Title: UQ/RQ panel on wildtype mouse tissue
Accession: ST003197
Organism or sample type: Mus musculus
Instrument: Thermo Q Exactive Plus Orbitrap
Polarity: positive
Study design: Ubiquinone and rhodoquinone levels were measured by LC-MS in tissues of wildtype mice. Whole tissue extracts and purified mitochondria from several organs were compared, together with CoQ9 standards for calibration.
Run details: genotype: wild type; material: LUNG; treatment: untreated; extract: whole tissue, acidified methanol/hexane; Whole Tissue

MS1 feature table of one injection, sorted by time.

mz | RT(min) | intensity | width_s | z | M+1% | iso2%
818.475 | 6.15 | 6.0e4 | 9 | - | - | -
608.578 | 6.15 | 5.1e4 | 83 | 1 | 50 | -
926.690 | 6.15 | 4.6e4 | 9 | - | - | -
666.603 | 6.15 | 4.2e4 | 17 | 1 | 35 | -
756.551 | 6.15 | 3.9e4 | 13 | - | - | -
743.417 | 6.15 | 3.5e4 | 10 | - | - | -
636.591 | 6.15 | 2.9e4 | 15 | 1 | 43 | -
646.456 | 6.15 | 2.7e4 | 9 | - | - | -
633.427 | 6.15 | 2.6e4 | 8 | - | - | -
825.595 | 6.15 | 2.5e4 | 7 | - | - | -
828.605 | 6.15 | 2.3e4 | 3 | - | - | -
659.516 | 6.15 | 2.3e4 | 32 | - | - | -
619.431 | 6.16 | 6.5e4 | 51 | - | - | -
889.663 | 6.16 | 6.1e4 | 40 | 1 | 52 | -
949.642 | 6.16 | 5.9e4 | 18 | 1 | 71 | -
600.610 | 6.16 | 5.6e4 | 26 | - | - | -
932.678 | 6.16 | 5.6e4 | 83 | - | - | -
947.735 | 6.16 | 5.5e4 | 4 | - | - | -
861.633 | 6.16 | 5.3e4 | 16 | - | - | -
916.695 | 6.16 | 4.9e4 | 20 | - | - | -
942.733 | 6.16 | 4.6e4 | 7 | - | - | -
837.569 | 6.16 | 4.6e4 | 20 | - | - | -
773.556 | 6.16 | 4.5e4 | 6 | - | - | -
785.575 | 6.16 | 4.3e4 | 7 | - | - | -
993.669 | 6.16 | 4.3e4 | 42 | - | - | -
880.615 | 6.16 | 4.2e4 | 6 | - | - | -
648.475 | 6.16 | 3.9e4 | 28 | - | - | -
957.714 | 6.16 | 3.8e4 | 29 | 1 | 67 | -
796.537 | 6.16 | 3.8e4 | 16 | - | - | -
963.724 | 6.16 | 3.7e4 | 30 | 1 | 60 | -
671.468 | 6.16 | 3.7e4 | 9 | - | - | -
634.656 | 6.16 | 3.7e4 | 12 | - | - | -
829.623 | 6.16 | 3.6e4 | 30 | - | - | -
833.417 | 6.16 | 3.5e4 | 66 | - | - | -
753.498 | 6.16 | 3.5e4 | 5 | - | - | -
827.618 | 6.16 | 3.3e4 | 8 | - | - | -
877.594 | 6.16 | 3.1e4 | 7 | - | - | -
965.657 | 6.16 | 3.1e4 | 5 | - | - | -
751.495 | 6.16 | 3.1e4 | 6 | - | - | -
956.743 | 6.16 | 3.0e4 | 4 | - | - | -
769.610 | 6.16 | 2.9e4 | 36 | - | - | -
658.506 | 6.16 | 2.9e4 | 25 | - | - | -
859.701 | 6.16 | 2.8e4 | 7 | - | - | -
700.415 | 6.16 | 2.6e4 | 8 | - | - | -
631.527 | 6.16 | 2.5e4 | 8 | - | - | -
849.593 | 6.16 | 2.5e4 | 4 | - | - | -
900.670 | 6.16 | 2.5e4 | 4 | - | - | -
830.644 | 6.16 | 2.4e4 | 7 | - | - | -
689.486 | 6.16 | 2.4e4 | 3 | - | - | -
785.586 | 6.17 | 4.9e4 | 19 | - | - | -
821.576 | 6.17 | 3.1e4 | 12 | - | - | -
654.612 | 6.17 | 2.8e4 | 15 | - | - | -
674.500 | 6.17 | 2.5e4 | 22 | - | - | -
609.590 | 6.17 | 2.3e4 | 7 | - | - | -
949.804 | 6.18 | 4.2e4 | 7 | 1 | 67 | -
624.594 | 6.18 | 2.7e4 | 9 | - | - | -
842.700 | 6.19 | 4.0e4 | 7 | - | - | -
743.435 | 6.19 | 3.8e4 | 8 | - | - | -
748.532 | 6.19 | 3.6e4 | 22 | - | - | -
795.537 | 6.19 | 2.3e4 | 12 | - | - | -
823.551 | 6.20 | 2.3e4 | 24 | - | - | -
797.642 | 6.21 | 2.4e4 | 15 | - | - | -
799.574 | 6.22 | 5.2e4 | 11 | - | - | -
926.677 | 6.22 | 4.3e4 | 7 | - | - | -
947.719 | 6.22 | 4.2e4 | 4 | - | - | -
968.654 | 6.22 | 3.8e4 | 8 | - | - | -
671.458 | 6.22 | 3.7e4 | 5 | - | - | -
962.706 | 6.22 | 2.9e4 | 14 | - | - | -
691.487 | 6.22 | 2.6e4 | 7 | - | - | -
783.594 | 6.22 | 2.6e4 | 9 | - | - | -
812.630 | 6.22 | 2.3e4 | 13 | - | - | -
677.466 | 6.23 | 5.4e4 | 11 | - | - | -
788.618 | 6.23 | 2.4e4 | 4 | - | - | -
831.639 | 6.23 | 2.3e4 | 17 | - | - | -
665.463 | 6.24 | 6.7e4 | 7 | - | - | -
882.649 | 6.24 | 4.7e4 | 5 | - | - | -
605.615 | 6.24 | 4.2e4 | 21 | - | - | -
930.733 | 6.24 | 4.2e4 | 8 | - | - | -
647.473 | 6.25 | 5.0e4 | 4 | - | - | -
979.682 | 6.25 | 2.8e4 | 4 | - | - | -
765.510 | 6.25 | 2.3e4 | 28 | - | - | -
758.444 | 6.26 | 3.1e4 | 7 | - | - | -
627.594 | 6.26 | 3.0e4 | 7 | - | - | -
676.442 | 6.27 | 3.5e4 | 6 | - | - | -
938.239 | 6.27 | 2.4e4 | 8 | - | - | -
880.750 | 6.27 | 2.3e4 | 7 | - | - | -
639.336 | 6.28 | 6.6e4 | 10 | - | - | -
950.658 | 6.28 | 5.2e4 | 10 | - | - | -
905.610 | 6.28 | 5.2e4 | 5 | - | - | -
880.611 | 6.28 | 4.7e4 | 4 | - | - | -
637.396 | 6.28 | 3.9e4 | 15 | - | - | -
906.630 | 6.28 | 3.7e4 | 5 | - | - | -
737.471 | 6.28 | 3.1e4 | 9 | - | - | -
978.689 | 6.28 | 2.7e4 | 14 | - | - | -
715.443 | 6.28 | 2.5e4 | 13 | - | - | -
700.403 | 6.28 | 2.4e4 | 6 | - | - | -
651.434 | 6.28 | 2.4e4 | 19 | - | - | -
744.577 | 6.28 | 2.4e4 | 37 | - | - | -
602.509 | 6.29 | 3.6e4 | 8 | - | - | -
688.522 | 6.29 | 3.1e4 | 17 | - | - | -
600.490 | 6.29 | 3.0e4 | 6 | - | - | -
901.796 | 6.29 | 2.7e4 | 2 | - | - | -
855.743 | 6.30 | 4.4e4 | 8 | 1 | 50 | -
650.430 | 6.31 | 4.1e4 | 14 | - | - | -
961.699 | 6.32 | 3.6e4 | 4 | - | - | -
751.501 | 6.32 | 2.7e4 | 6 | - | - | -
658.514 | 6.32 | 2.3e4 | 6 | - | - | -
879.597 | 6.34 | 6.6e4 | 4 | 1 | 84 | -
818.474 | 6.34 | 5.0e4 | 7 | - | - | -
977.688 | 6.34 | 3.2e4 | 20 | - | - | -
963.718 | 6.34 | 3.1e4 | 14 | - | - | -
924.635 | 6.34 | 2.8e4 | 6 | - | - | -
735.586 | 6.34 | 2.8e4 | 14 | - | - | -
737.481 | 6.34 | 2.8e4 | 4 | - | - | -
705.507 | 6.34 | 2.4e4 | 4 | - | - | -
854.718 | 6.34 | 2.3e4 | 9 | - | - | -
811.590 | 6.35 | 3.8e4 | 13 | - | - | -
890.647 | 6.35 | 2.5e4 | 11 | - | - | -
925.691 | 6.36 | 6.9e4 | 23 | - | - | -
924.771 | 6.36 | 6.6e4 | 7 | - | - | -
792.546 | 6.36 | 5.9e4 | 54 | 1 | 67 | -
953.716 | 6.36 | 5.6e4 | 26 | 1 | 64 | -
861.632 | 6.36 | 5.4e4 | 10 | - | - | -
616.623 | 6.36 | 5.2e4 | 9 | - | - | -
952.685 | 6.36 | 5.2e4 | 11 | - | - | -
803.607 | 6.36 | 4.8e4 | 34 | - | - | -
961.713 | 6.36 | 4.5e4 | 39 | - | - | -
753.494 | 6.36 | 4.5e4 | 9 | - | - | -
786.599 | 6.36 | 4.4e4 | 26 | - | - | -
801.475 | 6.36 | 3.7e4 | 23 | - | - | -
855.612 | 6.36 | 3.6e4 | 10 | - | - | -
751.490 | 6.36 | 3.4e4 | 4 | - | - | -
777.573 | 6.36 | 3.2e4 | 36 | - | - | -
796.665 | 6.36 | 3.1e4 | 6 | - | - | -
834.581 | 6.36 | 3.1e4 | 8 | - | - | -
856.628 | 6.36 | 3.0e4 | 4 | - | - | -
809.539 | 6.36 | 3.0e4 | 20 | - | - | -
888.752 | 6.36 | 2.8e4 | 12 | - | - | -
691.500 | 6.36 | 2.8e4 | 8 | - | - | -
979.699 | 6.36 | 2.7e4 | 6 | - | - | -
716.559 | 6.36 | 2.6e4 | 20 | - | - | -
735.569 | 6.36 | 2.6e4 | 5 | - | - | -
818.617 | 6.36 | 2.4e4 | 4 | - | - | -
633.428 | 6.36 | 2.4e4 | 4 | - | - | -
746.552 | 6.36 | 2.4e4 | 12 | - | - | -
807.535 | 6.36 | 2.4e4 | 2 | - | - | -
719.475 | 6.36 | 2.4e4 | 10 | - | - | -
768.602 | 6.36 | 2.3e4 | 14 | - | - | -
830.632 | 6.36 | 2.3e4 | 4 | - | - | -
815.647 | 6.37 | 5.1e4 | 9 | 1 | 72 | -
916.691 | 6.37 | 3.4e4 | 4 | - | - | -
629.484 | 6.37 | 3.4e4 | 108 | - | - | -
968.644 | 6.37 | 3.2e4 | 3 | - | - | -
829.609 | 6.37 | 3.0e4 | 12 | - | - | -
965.658 | 6.37 | 2.8e4 | 11 | - | - | -
723.484 | 6.37 | 2.7e4 | 4 | - | - | -
975.714 | 6.37 | 2.4e4 | 7 | - | - | -
667.407 | 6.37 | 2.3e4 | 6 | - | - | -
624.588 | 6.38 | 3.1e4 | 28 | - | - | -
888.739 | 6.38 | 2.3e4 | 6 | - | - | -
719.488 | 6.38 | 2.3e4 | 10 | - | - | -
856.639 | 6.41 | 3.3e4 | 3 | - | - | -
666.461 | 6.41 | 2.6e4 | 8 | - | - | -
691.487 | 6.42 | 2.3e4 | 7 | - | - | -
853.595 | 6.44 | 2.4e4 | 6 | - | - | -
952.664 | 6.45 | 3.3e4 | 5 | - | - | -
800.561 | 6.45 | 2.5e4 | 6 | - | - | -
654.612 | 6.45 | 2.5e4 | 20 | - | - | -
702.402 | 6.45 | 2.4e4 | 5 | - | - | -
767.516 | 6.45 | 2.3e4 | 7 | - | - | -
784.597 | 6.46 | 2.9e4 | 38 | - | - | -
688.400 | 6.46 | 2.4e4 | 8 | - | - | -
957.721 | 6.47 | 4.3e4 | 10 | - | - | -
846.769 | 6.47 | 3.1e4 | 4 | - | - | -
873.765 | 6.47 | 3.1e4 | 12 | - | - | -
977.696 | 6.47 | 3.0e4 | 9 | - | - | -
950.813 | 6.48 | 3.8e4 | 8 | - | - | -
926.655 | 6.49 | 3.4e4 | 6 | - | - | -
905.641 | 6.50 | 6.7e4 | 10 | - | - | -
677.473 | 6.50 | 5.1e4 | 23 | - | - | -
952.680 | 6.50 | 4.7e4 | 2 | - | - | -
616.623 | 6.50 | 4.7e4 | 4 | 1 | 35 | -
785.580 | 6.50 | 4.6e4 | 23 | - | - | -
811.594 | 6.50 | 4.5e4 | 4 | - | - | -
856.655 | 6.50 | 4.4e4 | 6 | - | - | -
829.627 | 6.50 | 4.1e4 | 11 | - | - | -
839.667 | 6.50 | 4.1e4 | 4 | - | - | -
959.717 | 6.50 | 3.9e4 | 28 | - | - | -
846.626 | 6.50 | 3.2e4 | 19 | - | - | -
797.529 | 6.50 | 3.2e4 | 6 | - | - | -
968.645 | 6.50 | 3.1e4 | 14 | - | - | -
723.474 | 6.50 | 2.9e4 | 16 | - | - | -
977.688 | 6.50 | 2.9e4 | 31 | - | - | -
851.714 | 6.50 | 2.9e4 | 4 | - | - | -
974.747 | 6.50 | 2.9e4 | 20 | - | - | -
830.642 | 6.50 | 2.8e4 | 13 | - | - | -
900.672 | 6.50 | 2.7e4 | 9 | - | - | -
825.572 | 6.50 | 2.7e4 | 10 | - | - | -
637.397 | 6.50 | 2.6e4 | 13 | - | - | -
877.588 | 6.50 | 2.5e4 | 10 | - | - | -
